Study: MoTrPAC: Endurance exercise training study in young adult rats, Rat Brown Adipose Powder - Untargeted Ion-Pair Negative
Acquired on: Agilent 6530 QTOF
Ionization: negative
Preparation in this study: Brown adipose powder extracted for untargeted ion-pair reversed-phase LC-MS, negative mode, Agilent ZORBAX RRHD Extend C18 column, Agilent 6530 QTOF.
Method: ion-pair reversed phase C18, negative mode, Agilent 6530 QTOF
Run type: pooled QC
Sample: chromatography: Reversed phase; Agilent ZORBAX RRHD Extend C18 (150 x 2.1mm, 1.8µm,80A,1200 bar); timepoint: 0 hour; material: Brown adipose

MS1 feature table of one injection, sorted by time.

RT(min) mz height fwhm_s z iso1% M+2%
11.22 241.011 3.8e3 7 - - -
11.24 125.984 2.5e3 13 - - -
11.24 377.192 2.1e3 6 - - -
11.26 62.987 3.7e3 9 - - -
11.26 162.983 2.4e3 6 - - -
11.27 131.945 7.8e3 20 - - -
11.27 1166.696 3.8e3 18 - - -
11.27 126.989 3.5e3 10 - - -
11.27 133.924 3.4e3 12 - - -
11.29 116.928 5.6e3 26 - - -
11.29 161.914 5.6e3 42 - - -
11.29 226.995 5.2e3 8 - - -
11.29 99.926 3.0e3 18 - - -
11.29 396.152 2.4e3 12 - - -
11.29 112.986 2.2e3 11 - - -
11.31 128.950 3.3e3 14 - - -
11.31 209.004 2.1e3 7 - - -
11.32 1071.176 4.8e3 6 1 36 24
11.32 1093.157 3.3e3 6 1 37 18
11.32 207.012 2.8e3 5 - - -
11.34 826.786 8.4e3 19 1 10 -
11.34 911.764 7.6e3 21 - - -
11.34 1081.719 4.7e3 20 1 13 11
11.36 360.239 4.2e3 5 1 18 -
11.36 480.860 2.1e3 21 - - -
11.37 766.109 3.9e3 6 1 43 -
11.37 395.882 3.5e3 7 - - -
11.39 310.905 3.2e3 9 - - -
11.39 1038.018 2.4e3 36 - - -
11.46 399.323 7.8e3 7 1 26 -
11.46 415.213 3.5e3 6 1 23 -
11.46 339.302 3.0e3 9 1 33 -
11.47 402.298 6.9e3 9 1 30 -
11.51 808.118 4.6e3 6 1 33 21
11.54 712.124 4.4e3 7 1 18 -
11.54 882.079 3.8e3 6 1 21 -
11.54 369.241 3.3e3 6 1 17 -
11.54 967.057 2.9e3 7 - - -
11.54 797.102 2.8e3 8 - - -
11.54 627.146 2.5e3 6 - - -
11.54 1137.010 2.1e3 8 - - -
11.56 231.944 6.9e3 48 - - -
11.56 423.235 4.5e3 6 1 22 -
11.56 1052.033 3.3e3 8 - - -
11.56 119.036 2.1e3 5 - - -
11.57 919.024 2.8e3 7 1 41 -
11.57 162.999 2.4e3 14 - - -
11.67 343.260 4.2e3 5 1 23 -
11.69 477.185 8.9e3 5 1 18 -
11.69 168.990 8.2e3 6 - - -
11.72 357.313 5.5e3 7 1 21 -
11.75 380.033 2.3e3 5 - - -
11.79 485.335 3.3e3 8 1 38 -
11.82 259.002 3.0e3 14 - - -
11.89 1038.019 2.2e3 30 - - -
11.90 226.145 2.6e3 5 - - -
11.92 244.986 6.8e3 9 - - -
11.94 996.742 6.1e3 31 - - -
11.97 343.261 5.5e3 9 1 19 -
11.97 180.990 3.4e3 11 - - -
11.99 1081.719 5.3e3 30 - - -
11.99 276.993 2.4e3 12 - - -
11.99 192.990 2.4e3 13 - - -
12.00 357.313 4.7e3 7 - - -
12.02 943.998 7.7e3 6 2 91 -
12.04 1166.696 4.0e3 28 - - -
12.04 716.854 2.2e3 5 - - -
12.07 305.023 2.4e3 36 - - -
12.07 387.027 2.1e3 17 - - -
12.09 141.017 6.4e3 7 - - -
12.09 990.725 3.4e3 6 - - -
12.09 1075.702 2.8e3 5 - - -
12.10 432.271 8.9e3 7 1 22 -
12.10 463.014 6.6e3 9 1 20 -
12.10 143.992 3.8e3 37 - - -
12.10 423.004 2.1e3 9 - - -
12.12 383.984 7.6e3 9 - - -
12.12 465.990 4.8e3 9 - - -
12.12 539.001 3.9e3 6 1 25 -
12.12 386.959 3.2e3 11 - - -
12.12 984.708 3.1e3 20 - - -
12.12 1069.684 2.1e3 24 - - -
12.14 301.981 6.3e3 9 - - -
12.14 456.997 5.5e3 8 1 17 -
12.14 465.987 4.9e3 11 - - -
12.14 380.942 4.4e3 6 - - -
12.14 474.843 4.1e3 8 - - -
12.14 459.971 3.8e3 7 - - -
12.14 541.973 3.1e3 6 - - -
12.14 462.945 2.5e3 5 - - -
12.14 383.917 2.5e3 6 - - -
12.14 547.991 2.4e3 5 - - -
12.14 544.948 2.2e3 7 - - -
12.15 377.967 8.0e3 8 - - -
12.15 310.905 7.6e3 20 - - -
12.15 559.821 5.0e3 10 - - -
12.15 729.776 4.0e3 13 - - -
12.15 814.753 3.7e3 13 - - -
12.15 808.031 3.4e3 7 - - -
12.15 389.866 2.8e3 9 - - -
12.15 468.963 2.6e3 11 - - -
12.17 395.882 8.2e3 22 - - -
12.17 644.798 5.1e3 9 - - -
12.17 234.976 3.7e3 17 - - -
12.17 899.730 2.5e3 19 - - -
12.17 237.952 2.2e3 9 - - -
12.19 644.092 2.4e3 21 - - -
12.22 480.860 5.8e3 33 - - -
12.24 243.900 3.4e3 22 - - -
12.24 242.141 2.3e3 5 - - -
12.24 424.048 2.1e3 7 - - -
12.25 389.241 4.5e3 10 - - -
12.25 424.053 3.1e3 6 - - -
12.27 820.770 5.1e3 49 - - -
12.27 119.036 2.4e3 6 - - -
12.30 430.329 4.8e3 6 1 21 -
12.30 427.355 2.1e3 13 - - -
12.32 565.838 6.8e3 39 - - -
12.32 276.994 2.7e3 10 - - -
12.32 242.176 2.5e3 5 - - -
12.32 386.230 2.3e3 6 - - -
12.32 341.005 2.2e3 19 - - -
12.35 650.815 6.2e3 48 - - -
12.35 735.793 6.2e3 46 - - -
12.37 408.056 7.5e3 6 - - -
12.37 905.748 4.0e3 48 - - -
12.37 990.724 3.8e3 53 - - -
12.37 311.123 3.3e3 5 - - -
12.39 410.053 3.0e3 6 - - -
12.39 405.081 2.4e3 6 - - -
12.39 226.145 2.0e3 9 - - -
12.40 1160.679 2.9e3 52 - - -
12.44 449.012 2.2e3 17 - - -
12.44 431.020 2.1e3 23 - - -
12.44 423.014 2.0e3 16 - - -
12.44 533.025 2.0e3 16 - - -
12.45 1094.081 2.7e3 7 - - -
12.45 833.132 2.7e3 6 - - -
12.45 465.024 2.0e3 17 - - -
12.47 1009.103 3.3e3 7 - - -
12.47 748.155 3.0e3 6 1 48 -
12.47 1179.059 2.7e3 5 - - -
12.47 405.231 2.6e3 7 - - -
12.47 754.172 2.5e3 7 - - -
12.47 839.148 2.5e3 6 - - -
12.47 1003.086 2.2e3 9 - - -
12.47 918.108 2.0e3 6 - - -
12.47 429.019 2.0e3 5 - - -
12.49 924.126 4.7e3 6 1 33 -
12.49 408.203 2.6e3 5 - - -
12.49 499.018 2.4e3 13 - - -
12.49 1088.064 2.3e3 5 - - -
12.54 309.000 2.1e3 16 - - -
12.54 487.020 2.0e3 11 - - -
12.55 507.025 2.3e3 10 - - -
12.57 537.021 2.3e3 7 - - -
12.59 501.032 2.1e3 15 - - -
12.60 513.021 2.8e3 15 1 52 -
12.60 527.024 2.1e3 7 - - -
12.60 230.987 2.1e3 9 - - -
12.64 1075.703 3.4e3 61 - - -
12.64 427.023 2.2e3 18 - - -
12.64 341.003 2.0e3 8 - - -
12.65 514.284 7.7e3 6 1 29 -
12.65 512.269 6.8e3 6 1 32 -
12.67 454.051 3.9e3 7 - - -
12.67 405.018 3.3e3 56 - - -
12.67 484.377 3.3e3 6 1 39 -
12.67 517.029 2.4e3 8 - - -
12.69 505.026 2.6e3 8 - - -
12.69 475.028 2.5e3 18 - - -
12.69 499.020 2.5e3 7 - - -
12.69 523.035 2.3e3 21 - - -
12.70 417.018 3.0e3 34 - - -
12.70 521.033 2.6e3 6 - - -
12.70 605.028 2.3e3 11 - - -
12.70 401.008 2.0e3 22 - - -
12.72 471.023 2.2e3 23 - - -
12.74 441.005 3.3e3 8 - - -
12.74 483.020 3.2e3 23 - - -
12.74 531.025 2.7e3 12 - - -
12.74 485.018 2.6e3 14 - - -
12.74 451.020 2.6e3 14 - - -
12.75 330.193 3.1e3 6 - - -
12.75 403.013 2.6e3 6 - - -
12.75 616.291 2.3e3 5 - - -
12.75 319.001 2.2e3 22 - - -
12.75 351.005 2.1e3 33 - - -
12.77 329.192 6.0e3 6 - - -
12.77 391.005 3.9e3 54 - - -
12.77 392.187 3.5e3 5 - - -
12.77 479.027 3.1e3 11 - - -
12.77 305.022 2.1e3 14 - - -
12.79 451.027 3.6e3 12 - - -
12.79 543.029 3.4e3 22 1 46 -
12.79 527.034 3.3e3 19 - - -
12.79 419.019 3.0e3 16 - - -
12.79 483.027 2.8e3 12 - - -
12.79 659.032 2.6e3 10 - - -
12.79 491.033 2.6e3 12 - - -
12.79 429.019 2.3e3 21 - - -
12.80 437.022 4.2e3 36 - - -
12.80 373.012 3.3e3 38 - - -
12.80 495.030 3.3e3 41 - - -
12.80 409.003 3.0e3 13 - - -
12.80 509.028 2.9e3 32 - - -
12.80 399.009 2.4e3 27 - - -
12.80 457.027 2.2e3 28 - - -
12.82 537.023 3.1e3 7 - - -
12.82 597.027 2.8e3 11 - - -
12.82 551.031 2.7e3 19 - - -
12.82 535.033 2.6e3 7 - - -
12.82 435.014 2.6e3 29 - - -
12.82 693.040 2.2e3 13 - - -
12.82 433.043 2.2e3 17 - - -
12.82 375.004 2.0e3 13 - - -
12.82 553.039 2.0e3 13 - - -
12.84 511.028 3.3e3 21 - - -
12.84 477.029 2.6e3 4 - - -
12.84 607.033 2.6e3 18 - - -
12.85 473.014 4.4e3 19 - - -
12.85 445.020 3.6e3 19 - - -
12.85 581.019 3.5e3 11 - - -
12.85 467.019 3.2e3 37 - - -
12.85 579.038 3.1e3 21 - - -
12.85 593.034 3.1e3 13 - - -
12.85 641.036 2.8e3 16 - - -
12.85 449.020 2.8e3 31 - - -
12.85 385.014 2.8e3 37 - - -
12.85 864.180 2.2e3 7 - - -
12.85 363.007 2.2e3 5 - - -
12.87 325.010 2.4e3 6 - - -
12.87 482.021 2.1e3 31 - - -
12.89 421.012 3.4e3 45 - - -
12.89 461.021 3.0e3 39 - - -
12.89 431.288 2.7e3 10 - - -
12.89 707.042 2.6e3 5 - - -
12.89 351.010 2.4e3 10 - - -
12.89 403.013 2.3e3 9 - - -
12.89 425.340 2.2e3 8 - - -
12.89 514.029 2.2e3 29 - - -
12.89 395.006 2.0e3 39 - - -
12.89 143.108 2.0e3 5 - - -
12.90 447.024 3.2e3 33 - - -
12.90 629.035 2.4e3 14 - - -
12.90 731.039 2.1e3 16 - - -
12.92 463.021 3.1e3 26 - - -
12.92 639.039 3.1e3 16 - - -
12.92 400.245 2.8e3 6 - - -
12.92 307.004 2.2e3 18 - - -
12.94 469.025 4.2e3 46 - - -
12.94 559.035 3.3e3 27 - - -
12.94 599.024 2.9e3 24 - - -
12.94 699.032 2.3e3 10 - - -
12.94 415.016 2.2e3 24 - - -
12.94 342.998 2.1e3 26 - - -
12.94 779.036 2.1e3 9 - - -
12.95 431.018 3.2e3 9 - - -
12.95 479.018 3.1e3 37 - - -
12.95 401.006 3.0e3 18 - - -
12.95 601.036 3.0e3 11 1 62 -
12.95 381.007 3.0e3 39 - - -
12.95 715.035 2.6e3 13 - - -
12.95 681.030 2.4e3 10 - - -
12.95 443.020 2.1e3 21 - - -
12.95 341.003 2.1e3 17 - - -
12.97 481.021 3.0e3 46 - - -
12.97 539.035 2.8e3 11 - - -
12.97 753.038 2.3e3 17 - - -
12.97 409.008 2.3e3 15 - - -
12.97 454.049 2.0e3 5 - - -
12.99 423.010 4.5e3 46 - - -
12.99 533.030 4.0e3 25 - - -
12.99 527.029 3.7e3 10 - - -
12.99 475.021 3.4e3 24 - - -
12.99 525.032 2.9e3 37 - - -
12.99 485.021 2.9e3 24 - - -
12.99 286.995 2.4e3 25 - - -
12.99 564.031 2.3e3 24 - - -
12.99 369.001 2.2e3 26 - - -
13.00 558.328 7.3e3 5 1 29 -
13.00 589.036 3.6e3 26 - - -
13.00 481.016 3.4e3 22 - - -
13.00 471.011 3.1e3 13 - - -
13.00 555.355 3.0e3 6 - - -
13.00 383.012 2.5e3 31 - - -
13.00 161.914 2.5e3 76 - - -
13.00 938.141 2.4e3 6 - - -
13.00 407.009 2.3e3 8 - - -
13.00 377.002 2.2e3 24 - - -
13.00 427.014 2.2e3 26 - - -
13.00 580.036 2.1e3 16 - - -
13.00 319.002 2.1e3 13 - - -
13.02 428.276 4.0e3 6 - - -
13.02 467.015 3.9e3 41 1 37 -
13.02 497.029 3.7e3 24 - - -
13.02 515.024 3.5e3 31 - - -
13.02 408.999 3.0e3 36 - - -
13.02 339.006 2.6e3 39 - - -
13.02 765.044 2.2e3 19 - - -
13.04 455.017 4.7e3 50 - - -
13.04 701.041 3.5e3 14 - - -
13.04 483.019 3.4e3 14 1 45 -
13.05 545.030 4.0e3 37 1 45 -
13.05 573.034 3.6e3 27 - - -
13.05 671.035 3.5e3 24 - - -
13.05 719.039 2.8e3 23 - - -
13.05 711.036 2.3e3 23 - - -
13.05 375.004 2.1e3 19 - - -
13.07 487.019 5.2e3 48 - - -
13.07 629.029 3.6e3 18 - - -
13.07 343.261 3.1e3 9 - - -
13.07 639.032 2.9e3 25 - - -
13.07 457.018 2.8e3 24 - - -
13.07 427.010 2.6e3 6 - - -
13.07 518.014 2.1e3 44 - - -
13.09 501.026 4.2e3 34 - - -
13.09 439.011 3.0e3 27 - - -
13.09 357.000 2.5e3 36 - - -
13.09 417.013 2.3e3 8 - - -
13.09 376.997 2.3e3 16 - - -
13.10 401.339 3.9e3 8 - - -
13.10 465.018 3.9e3 56 - - -
13.10 655.034 3.8e3 16 - - -
13.10 485.014 3.8e3 23 - - -
13.10 499.023 3.7e3 26 - - -
13.10 511.029 3.6e3 12 - - -
13.10 441.008 3.3e3 38 - - -
13.10 363.006 3.0e3 16 - - -
13.10 332.183 3.0e3 4 - - -
13.10 578.035 2.8e3 25 - - -
13.10 542.334 2.5e3 4 - - -
13.12 385.272 5.9e3 7 - - -
13.12 519.022 5.7e3 58 - - -
13.12 415.011 2.6e3 20 - - -
13.12 459.013 2.6e3 26 - - -
13.12 228.085 2.4e3 4 - - -
13.12 646.032 2.4e3 16 - - -
13.12 532.024 2.3e3 64 - - -
13.12 306.999 2.1e3 18 - - -
13.14 473.010 5.1e3 35 - - -
13.14 521.020 3.5e3 21 - - -
13.14 463.012 2.8e3 40 - - -
13.14 606.038 2.4e3 9 - - -
13.14 624.039 2.3e3 26 - - -
13.14 670.051 2.0e3 6 - - -
13.15 559.028 3.8e3 12 - - -
13.15 525.028 3.6e3 5 1 48 -
13.15 509.022 3.2e3 16 - - -
13.15 395.149 3.0e3 64 - - -
13.15 471.016 3.0e3 37 - - -
13.15 801.042 2.9e3 15 - - -
13.15 449.021 2.7e3 8 - - -
13.15 564.025 2.6e3 12 - - -
13.15 562.029 2.4e3 9 - - -
13.15 556.027 2.1e3 16 - - -
13.17 375.179 5.5e3 4 - - -
13.17 567.017 4.5e3 42 - - -
13.17 557.026 4.4e3 24 - - -
13.17 695.028 4.2e3 24 - - -
13.17 561.031 3.9e3 30 - - -
13.17 593.034 3.8e3 11 - - -
13.17 543.029 3.6e3 15 - - -
13.17 453.014 3.3e3 25 - - -
13.17 637.036 3.3e3 33 - - -
13.17 489.018 3.2e3 23 - - -
13.17 413.009 2.4e3 45 - - -
13.17 558.327 2.4e3 4 - - -
13.17 805.053 2.3e3 12 - - -
13.17 389.006 2.2e3 11 - - -
13.19 378.154 8.7e3 5 - - -
13.19 593.028 4.9e3 54 - - -
13.19 621.030 4.9e3 58 - - -
13.19 535.024 4.4e3 24 - - -
13.19 495.017 3.5e3 19 - - -
13.19 236.105 2.8e3 4 - - -
13.19 588.035 2.6e3 11 - - -
13.19 392.997 2.4e3 26 - - -
13.19 839.050 2.3e3 16 - - -
13.19 502.025 2.3e3 6 - - -
13.19 626.030 2.2e3 13 - - -
13.19 475.086 2.1e3 4 - - -
13.19 714.045 2.0e3 8 - - -
13.20 529.026 4.3e3 19 - - -
13.20 649.032 4.1e3 25 - - -
13.20 567.025 3.7e3 29 - - -
13.20 739.039 3.6e3 19 - - -
13.20 571.032 3.5e3 12 - - -
13.20 497.016 3.5e3 33 1 49 -
13.20 507.026 3.3e3 53 - - -
13.20 401.007 2.9e3 16 - - -
13.20 445.013 2.8e3 15 - - -
13.20 831.053 2.6e3 42 - - -
13.20 389.001 2.5e3 23 - - -
13.20 548.030 2.5e3 26 - - -
13.20 809.041 2.2e3 24 - - -
13.20 600.022 2.1e3 9 - - -
13.22 627.032 5.5e3 42 - - -
13.22 653.036 5.2e3 35 - - -
13.22 559.021 4.1e3 27 - - -
